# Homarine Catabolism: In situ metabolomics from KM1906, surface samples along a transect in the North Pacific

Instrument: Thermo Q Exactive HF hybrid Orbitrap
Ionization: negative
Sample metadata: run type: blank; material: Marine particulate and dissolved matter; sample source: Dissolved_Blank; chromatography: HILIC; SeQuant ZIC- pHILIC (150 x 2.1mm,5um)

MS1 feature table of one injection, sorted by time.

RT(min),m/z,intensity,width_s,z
19.07,78.966,6.0e4,5,-
19.08,135.035,7.6e4,67,-
19.08,283.630,7.1e4,53,-
19.10,93.033,3.3e5,289,-
19.10,143.107,3.3e5,270,-
19.10,111.019,1.8e5,27,-
19.10,202.073,1.6e5,25,-
19.10,201.078,1.2e5,16,-
19.10,188.057,1.0e5,29,-
19.10,183.067,7.3e4,7,-
19.10,268.925,7.2e4,39,-
19.10,159.030,5.5e4,12,-
19.10,162.078,4.4e4,7,-
19.10,149.054,4.1e4,7,-
19.11,159.067,3.3e5,31,-
19.11,90.009,2.7e5,22,-
19.11,186.078,2.4e5,18,-
19.11,173.083,1.6e5,34,-
19.11,161.082,1.0e5,31,-
19.11,420.855,9.7e4,22,-
19.11,176.082,7.2e4,9,-
19.11,196.935,5.9e4,9,-
19.11,132.019,5.0e4,7,-
19.13,88.003,7.7e4,18,-
19.13,72.008,6.8e4,20,-
19.15,96.976,3.1e5,9,-
19.15,190.073,1.8e5,16,-
19.15,144.056,1.6e5,31,-
19.15,178.061,1.4e5,20,-
19.15,185.083,1.2e5,13,-
19.15,96.056,1.1e5,54,-
19.15,174.067,9.2e4,21,-
19.15,117.091,8.3e4,13,-
19.15,196.062,7.5e4,7,-
19.15,220.936,7.1e4,9,-
19.15,436.858,7.1e4,12,-
19.16,300.904,8.0e4,37,-
19.18,135.030,7.7e4,10,-
19.18,146.054,6.0e4,11,-
19.19,61.001,2.7e5,6,-
